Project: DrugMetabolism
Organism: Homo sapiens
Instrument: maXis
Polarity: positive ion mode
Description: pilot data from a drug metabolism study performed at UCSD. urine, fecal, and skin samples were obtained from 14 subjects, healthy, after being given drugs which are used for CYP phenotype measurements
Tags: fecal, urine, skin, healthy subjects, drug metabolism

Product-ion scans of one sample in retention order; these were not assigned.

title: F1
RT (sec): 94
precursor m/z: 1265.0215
311.015  7; 420.886  9; 643.968  15; 644.012  100; 645.012  15; 883.968  9; 897.401  7; 912.666  6; 958.671  4; 989.636  6
1104.888  7; 1129.125  11; 1170.833  5; 1188.892  9

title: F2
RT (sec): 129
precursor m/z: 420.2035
139.031  10; 147.062  10; 160.085  4; 201.123  7; 232.917  7; 238.980  8; 244.170  31; 245.170  15; 299.971  7; 301.939  7
358.967  6; 378.937  5; 392.921  8; 400.486  10; 414.188  8; 420.205  100

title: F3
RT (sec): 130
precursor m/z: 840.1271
83.022  13; 213.904  8; 216.864  9; 219.111  9; 244.167  9; 502.899  7; 613.086  10; 644.018  100; 645.016  8; 680.853  6
689.728  9; 715.131  10; 721.205  8; 729.176  8; 732.864  7; 735.178  8; 760.930  8; 796.800  7

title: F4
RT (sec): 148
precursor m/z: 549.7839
110.071  10; 131.070  4; 159.097  4; 169.075  3; 176.116  3; 269.118  5; 296.149  10; 297.155  6; 324.059  4; 329.033  5
372.020  3; 386.889  5; 408.992  3; 452.074  3; 454.201  4; 472.289  8; 547.170  4; 549.787  100

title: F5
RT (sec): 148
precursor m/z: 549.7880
110.074  12; 111.068  6; 138.065  13; 158.092  6; 161.081  5; 175.113  5; 217.081  6; 257.102  7; 296.152  9; 297.149  9
314.994  11; 324.142  12; 325.051  5; 348.870  6; 398.182  6; 470.227  6; 541.275  5; 549.785  100

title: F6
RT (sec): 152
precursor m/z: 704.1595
168.067  4; 172.058  4; 258.101  3; 274.063  3; 274.090  14; 292.114  6; 420.238  3; 428.261  11; 502.912  5; 558.991  3
608.053  4; 612.874  3; 641.940  5; 644.013  100; 645.018  13; 648.882  3; 659.372  3

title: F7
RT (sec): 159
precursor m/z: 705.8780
200.102  6; 201.128  6; 254.153  6; 268.125  6; 348.205  6; 382.200  7; 382.800  6; 391.213  6; 455.778  6; 490.904  6
521.288  9; 569.321  6; 626.963  6; 644.009  100; 645.012  7; 646.023  11; 661.009  7; 703.902  17

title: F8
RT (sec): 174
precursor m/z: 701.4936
216.945  7; 289.012  6; 291.032  12; 330.878  7; 395.207  7; 434.157  6; 484.815  6; 545.068  7; 546.649  6; 555.130  8
564.188  6; 575.005  9; 584.160  7; 615.465  7; 638.925  9; 643.945  10; 644.012  100; 684.122  7

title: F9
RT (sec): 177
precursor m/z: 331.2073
140.003  8; 141.068  10; 145.009  10; 150.918  7; 182.925  10; 191.108  11; 197.073  8; 198.077  10; 208.101  10; 226.073  13
227.177  7; 241.095  17; 255.213  10; 268.871  11; 283.106  24; 301.122  16; 303.860  7; 331.210  100

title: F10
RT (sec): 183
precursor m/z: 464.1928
116.052  7; 203.068  38; 204.071  10; 267.051  8; 270.930  6; 274.232  8; 288.158  100; 289.172  17; 292.231  6; 306.876  7
340.152  6; 344.011  7; 349.096  6; 374.888  8; 376.842  8; 400.949  7; 441.124  7; 464.197  60

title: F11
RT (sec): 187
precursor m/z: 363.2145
135.081  8; 142.943  10; 145.100  8; 175.037  9; 181.098  6; 221.102  10; 227.146  7; 267.172  23; 283.080  8; 283.181  6
285.184  8; 297.186  10; 306.275  8; 312.072  9; 318.174  10; 345.218  10; 361.247  15; 363.220  100

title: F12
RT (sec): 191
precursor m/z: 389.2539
149.021  45; 219.808  55; 221.063  50; 229.078  64; 262.076  59; 270.860  50; 282.956  68; 283.204  50; 286.882  45; 349.000  100
368.054  59; 380.960  70; 387.213  68

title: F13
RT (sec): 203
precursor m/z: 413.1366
142.830  6; 142.939  100; 144.934  14; 149.021  5; 157.049  6; 160.945  9; 183.114  5; 198.140  8; 253.197  5; 264.137  6
271.211  7; 284.109  5; 294.962  6; 328.947  4; 338.993  4; 399.469  6; 411.301  6; 413.142  15

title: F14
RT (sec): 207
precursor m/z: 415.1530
76.038  6; 142.936  100; 145.100  9; 147.110  5; 156.069  5; 182.081  7; 201.162  7; 224.125  6; 251.125  5; 316.941  7
322.180  7; 330.821  5; 331.219  7; 340.102  5; 352.948  11; 377.273  7; 413.247  6; 415.156  20

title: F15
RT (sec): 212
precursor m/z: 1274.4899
189.126  15; 225.104  16; 274.098  26; 598.266  15; 644.040  16; 863.287  17; 917.841  18; 1114.097  22; 1146.610  19; 1165.146  18
1197.648  21; 1211.004  19; 1219.002  17; 1229.265  21; 1252.915  17; 1257.434  16; 1261.652  22; 1274.491  100

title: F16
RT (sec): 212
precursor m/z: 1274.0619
230.111  34; 320.169  37; 355.189  34; 358.175  37; 761.413  44; 814.685  37; 1083.112  37; 1094.012  52; 1121.773  68; 1173.550  42
1235.192  38; 1241.464  35; 1243.269  38; 1244.906  42; 1251.897  42; 1253.672  41; 1268.234  47; 1274.062  100

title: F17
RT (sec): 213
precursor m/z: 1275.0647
274.090  48; 358.171  34; 874.489  32; 1093.788  60; 1123.417  30; 1215.756  38; 1217.634  27; 1220.603  31; 1226.454  28; 1227.947  45
1244.595  56; 1249.256  64; 1254.939  45; 1264.614  34; 1265.702  56; 1268.054  53; 1268.455  41; 1275.057  100

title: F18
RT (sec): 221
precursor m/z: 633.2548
80.947  4; 127.040  5; 163.082  3; 173.069  3; 205.095  4; 244.090  4; 246.098  3; 299.135  34; 300.138  5; 327.137  10
427.156  5; 429.166  6; 451.322  3; 459.323  3; 473.212  3; 488.220  3; 515.605  3; 633.255  100

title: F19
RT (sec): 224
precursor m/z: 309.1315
138.066  7; 162.101  5; 219.987  5; 237.096  4; 238.115  6; 239.053  6; 248.244  4; 260.873  3; 273.192  3; 278.117  2
291.245  4; 299.142  7; 303.070  5; 307.187  3; 309.130  100

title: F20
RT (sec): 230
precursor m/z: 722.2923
212.130  9; 273.124  23; 287.065  10; 299.138  100; 299.875  10; 300.140  11; 381.083  14; 418.145  19; 419.163  11; 443.026  10
444.512  13; 525.055  20; 585.502  9; 619.954  12; 640.943  11; 647.187  15; 659.171  9; 704.277  41

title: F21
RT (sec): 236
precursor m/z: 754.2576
83.018  9; 286.130  31; 292.218  11; 299.138  82; 299.214  8; 331.099  10; 438.114  21; 450.114  64; 451.119  8; 452.102  8
468.125  25; 583.666  8; 584.263  100; 585.265  33; 586.267  8; 716.553  8; 736.252  11; 737.238  10

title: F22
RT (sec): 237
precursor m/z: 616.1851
95.971  46; 133.083  54; 207.155  66; 270.904  53; 272.933  62; 287.947  97; 308.932  49; 309.948  100; 311.947  66; 388.798  46
393.977  63; 395.956  50; 455.990  77; 477.971  63; 496.010  54; 511.216  49; 532.005  58; 540.005  86

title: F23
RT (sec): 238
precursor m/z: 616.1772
212.909  38; 248.914  24; 299.138  52; 309.950  30; 322.826  24; 325.193  28; 362.005  26; 393.968  68; 457.985  50; 458.884  26
475.986  30; 539.999  55; 554.946  28; 556.052  26; 558.156  26; 590.369  25; 591.934  27; 616.172  100

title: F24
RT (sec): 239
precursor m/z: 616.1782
178.005  59; 246.912  35; 254.931  38; 324.204  40; 331.952  44; 375.200  49; 413.973  42; 417.327  44; 432.206  35; 447.252  39
480.216  36; 489.851  37; 498.150  41; 507.003  37; 540.009  89; 557.183  43; 568.799  38; 616.171  100

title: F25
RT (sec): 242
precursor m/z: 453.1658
95.083  10; 201.118  13; 202.871  8; 206.194  8; 274.693  8; 291.229  7; 295.196  11; 313.157  8; 344.840  7; 349.110  9
350.920  7; 404.253  6; 406.868  7; 437.302  20; 453.165  100

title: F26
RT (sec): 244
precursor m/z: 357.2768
115.075  74; 135.118  52; 140.068  52; 149.131  100; 152.947  67; 155.066  56; 157.100  54; 175.035  69; 175.146  72; 178.888  82
195.135  59; 203.176  78; 258.188  56; 258.221  67; 276.202  63; 311.007  54; 321.183  57; 339.227  54

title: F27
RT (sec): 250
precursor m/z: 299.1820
80.949  8; 96.082  10; 183.071  11; 207.212  7; 253.184  8; 268.962  4; 284.287  5; 299.179  100

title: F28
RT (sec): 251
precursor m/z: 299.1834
253.158  6; 299.182  100

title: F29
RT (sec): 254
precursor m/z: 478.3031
131.107  7; 141.031  7; 191.135  8; 201.123  7; 213.006  9; 216.060  10; 259.060  7; 306.277  11; 316.054  7; 337.272  100
338.278  40; 417.241  20; 425.723  7; 460.282  31; 461.276  7; 461.306  7; 473.000  8; 476.277  11

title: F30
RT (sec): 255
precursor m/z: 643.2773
161.120  43; 179.103  27; 234.944  31; 283.015  43; 289.170  31; 294.215  38; 361.265  29; 362.284  38; 387.313  33; 463.227  65
482.239  31; 511.311  39; 517.038  28; 536.223  41; 536.701  32; 573.201  29; 588.341  36; 643.283  100

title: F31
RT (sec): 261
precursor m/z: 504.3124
145.123  11; 179.118  27; 194.103  14; 216.063  22; 231.936  10; 277.095  10; 288.189  12; 305.225  11; 346.295  11; 364.290  10
399.174  10; 429.134  10; 443.165  11; 443.252  10; 444.846  10; 500.316  12; 502.283  24; 504.313  100

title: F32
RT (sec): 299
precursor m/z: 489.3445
133.099  9; 155.090  9; 167.108  10; 171.134  16; 226.951  9; 315.238  12; 336.035  9; 366.266  11; 377.260  16; 385.268  10
404.264  8; 421.211  9; 433.370  9; 438.340  10; 453.294  9; 473.358  17; 475.304  10; 487.349  100

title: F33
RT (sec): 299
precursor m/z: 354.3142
95.016  10; 99.063  4; 101.041  8; 113.077  5; 117.071  5; 123.042  4; 131.086  5; 141.105  4; 148.082  5; 235.214  7
295.240  5; 295.276  5; 311.285  6; 313.287  23; 331.303  100; 332.306  20; 334.301  5; 352.261  6

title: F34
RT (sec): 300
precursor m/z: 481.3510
95.088  9; 235.170  11; 263.163  10; 287.139  14; 295.072  12; 307.253  10; 339.254  32; 340.247  9; 357.235  9; 406.365  11
423.358  12; 447.348  21; 460.379  10; 461.316  20; 467.363  9; 479.337  38; 479.380  32; 481.350  100

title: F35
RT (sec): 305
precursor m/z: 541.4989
123.117  9; 127.092  9; 137.130  10; 200.247  15; 224.087  9; 269.308  13; 279.086  10; 306.178  11; 359.302  11; 382.280  11
389.176  13; 391.187  10; 391.359  10; 397.239  10; 498.203  10; 503.233  11; 538.335  10; 541.505  100

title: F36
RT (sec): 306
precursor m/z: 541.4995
129.042  8; 159.124  9; 236.015  8; 253.112  10; 256.260  26; 272.961  16; 280.081  10; 281.113  11; 315.197  12; 317.259  9
352.247  12; 374.319  10; 420.005  10; 483.455  10; 509.323  11; 525.463  13; 539.329  18; 541.500  100

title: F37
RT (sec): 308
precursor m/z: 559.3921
82.942  8; 105.090  9; 155.067  7; 192.107  8; 258.109  7; 312.251  7; 386.779  9; 401.162  9; 406.718  8; 489.693  35
499.248  11; 503.437  9; 512.251  8; 521.246  9; 521.400  8; 534.892  10; 557.380  67; 559.394  100

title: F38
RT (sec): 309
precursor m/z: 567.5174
121.096  9; 195.010  10; 227.128  11; 274.100  11; 282.276  22; 299.311  19; 310.309  29; 368.361  15; 437.076  12; 507.305  10
529.349  16; 531.436  12; 543.319  13; 549.509  15; 550.304  10; 550.514  11; 565.559  45; 567.512  100

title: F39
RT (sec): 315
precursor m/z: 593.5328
81.069  8; 95.085  10; 165.126  7; 173.194  10; 177.160  9; 178.103  8; 246.228  7; 312.262  8; 323.239  12; 337.201  15
417.286  8; 467.332  8; 496.430  11; 573.511  8; 575.523  52; 576.524  16; 591.413  8; 593.533  100

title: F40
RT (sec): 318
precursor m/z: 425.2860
166.934  9; 193.082  10; 229.158  6; 233.152  7; 311.120  7; 313.116  10; 359.336  12; 361.772  12; 363.325  11; 369.318  6
376.816  6; 387.319  9; 388.343  10; 404.243  7; 405.342  9; 411.323  8; 423.331  19; 425.286  100

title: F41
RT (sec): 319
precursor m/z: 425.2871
80.945  6; 150.096  8; 183.141  7; 228.183  7; 255.071  6; 261.253  8; 302.131  9; 307.260  7; 348.902  5; 375.333  7
377.325  6; 380.383  6; 388.403  5; 401.795  8; 406.337  6; 408.320  7; 413.777  7; 425.285  100

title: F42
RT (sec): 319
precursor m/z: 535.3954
81.067  13; 127.113  11; 189.163  10; 207.179  10; 209.080  12; 216.147  12; 321.272  12; 339.246  49; 340.253  12; 409.303  12
441.342  11; 485.412  11; 501.370  11; 520.397  10; 521.423  37; 533.380  41; 533.448  14; 535.394  100

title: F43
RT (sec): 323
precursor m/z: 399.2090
146.013  8; 147.082  21; 160.048  11; 165.166  14; 211.237  11; 288.129  9; 315.159  11; 343.170  12; 358.004  6; 369.195  9
371.180  10; 381.305  16; 396.446  9; 397.292  14; 397.339  10; 399.208  100

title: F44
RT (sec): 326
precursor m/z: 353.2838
83.083  14; 85.104  13; 110.059  18; 141.109  15; 155.126  18; 161.131  20; 173.010  16; 189.012  16; 213.184  14; 241.055  14
245.193  16; 293.128  15; 313.288  53; 331.302  100; 335.288  18; 349.179  19; 350.193  17; 351.204  15

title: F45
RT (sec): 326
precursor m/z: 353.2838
75.026  78; 77.006  59; 99.061  37; 99.080  35; 117.072  27; 123.116  36; 147.082  52; 153.135  25; 173.044  31; 253.242  32
258.107  27; 267.190  25; 283.109  30; 313.288  43; 331.179  55; 331.302  100; 332.311  33; 351.252  26

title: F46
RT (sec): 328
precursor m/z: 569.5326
149.129  4; 185.132  3; 225.207  3; 246.234  5; 511.223  3; 526.320  4; 531.455  4; 535.339  4; 536.352  3; 549.449  6
551.526  4; 555.418  3; 566.385  6; 566.439  5; 566.561  5; 567.387  9; 567.467  3; 569.532  100

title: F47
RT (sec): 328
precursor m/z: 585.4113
137.101  4; 217.193  5; 286.133  3; 299.135  10; 318.202  5; 327.237  5; 328.237  5; 335.165  4; 337.234  8; 361.231  100
362.174  3; 362.236  7; 495.257  3; 505.296  3; 582.346  3; 583.249  5; 583.392  7; 585.412  52

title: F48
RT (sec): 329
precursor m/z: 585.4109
80.903  4; 135.118  5; 140.064  4; 226.126  4; 292.234  4; 305.247  5; 311.217  6; 339.246  4; 343.224  4; 361.233  100
362.234  26; 444.275  3; 545.027  4; 565.383  8; 583.261  6; 583.392  19; 583.891  3; 585.412  88

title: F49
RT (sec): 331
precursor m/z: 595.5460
189.113  17; 239.803  12; 243.206  17; 277.222  21; 279.232  33; 291.232  18; 317.248  14; 389.335  16; 390.348  14; 391.199  26
392.203  15; 403.353  19; 557.449  32; 575.458  23; 577.540  17; 592.459  34; 593.431  17; 595.542  100

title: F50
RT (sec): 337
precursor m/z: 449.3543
151.146  48; 271.243  41; 275.227  38; 314.299  36; 321.280  58; 325.233  56; 364.198  55; 369.272  73; 389.336  63; 403.358  100
410.230  42; 413.343  44; 414.327  59; 415.361  56; 433.301  42; 433.344  55; 447.305  59; 447.336  53

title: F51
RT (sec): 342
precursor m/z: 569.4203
137.133  9; 193.154  6; 205.196  6; 223.007  6; 277.213  13; 282.107  7; 299.258  15; 300.275  6; 300.306  8; 373.311  6
531.443  7; 551.489  6; 555.444  8; 566.446  7; 566.585  12; 567.366  8; 567.581  7; 569.418  100

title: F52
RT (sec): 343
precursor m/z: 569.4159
107.083  10; 139.111  24; 151.969  12; 153.093  12; 155.101  12; 207.100  11; 234.190  10; 281.248  17; 283.281  22; 299.258  41
470.284  11; 485.437  11; 504.452  16; 552.468  16; 567.401  31; 567.453  14; 567.552  11; 569.418  100

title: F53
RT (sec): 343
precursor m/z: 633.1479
147.109  4; 223.062  6; 224.062  4; 225.061  6; 283.048  4; 356.069  4; 357.068  12; 371.100  6; 372.101  6; 373.094  10
447.118  4; 462.718  4; 591.396  4; 626.006  4; 630.402  6; 631.387  7; 631.469  8; 633.151  100

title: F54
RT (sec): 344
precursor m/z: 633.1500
223.054  2; 226.042  2; 241.074  2; 281.055  4; 299.059  2; 342.012  3; 357.066  6; 358.066  3; 373.094  3; 373.230  2
375.086  2; 446.116  3; 447.120  3; 535.906  2; 629.419  2; 631.345  3; 631.485  3; 633.152  100

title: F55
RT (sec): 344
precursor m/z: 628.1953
223.067  28; 224.069  14; 225.039  14; 267.003  15; 281.050  36; 297.073  16; 298.084  17; 299.063  29; 331.103  21; 355.070  96
356.070  34; 357.057  20; 371.098  100; 372.101  24; 374.104  15; 446.120  23; 591.403  13; 625.393  15

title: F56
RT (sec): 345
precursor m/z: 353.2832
77.008  6; 113.132  5; 121.071  6; 131.086  6; 147.089  9; 205.028  4; 233.194  5; 239.222  3; 251.124  7; 253.143  8
267.000  4; 267.250  3; 295.275  3; 310.348  5; 326.028  3; 328.879  5; 331.296  13; 353.281  100

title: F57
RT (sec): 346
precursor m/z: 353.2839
89.043  57; 95.085  49; 140.147  35; 197.057  48; 227.082  43; 231.206  36; 282.090  27; 285.005  33; 295.282  69; 313.281  33
313.329  41; 317.309  26; 331.303  100; 333.307  26; 336.319  23; 351.146  57

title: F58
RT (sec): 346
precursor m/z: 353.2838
77.005  10; 85.045  12; 86.045  10; 99.062  17; 123.004  10; 139.149  12; 147.084  10; 161.096  11; 193.101  13; 209.078  9
313.287  10; 317.131  14; 331.299  34; 333.185  9; 335.095  10; 348.109  11; 351.164  9; 353.289  100

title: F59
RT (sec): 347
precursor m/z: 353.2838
75.025  8; 99.061  8; 113.076  7; 115.084  6; 121.068  5; 125.023  5; 131.091  5; 284.052  6; 285.257  3; 312.341  6
313.283  6; 314.299  5; 331.299  15; 351.181  6; 351.314  4; 353.283  100

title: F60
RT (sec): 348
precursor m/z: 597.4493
203.127  3; 263.236  5; 279.233  6; 319.225  3; 391.357  9; 405.373  7; 406.375  3; 435.344  7; 559.473  13; 560.474  6
561.490  3; 577.483  18; 578.491  9; 579.491  5; 580.502  4; 594.477  15; 595.434  51; 597.450  100
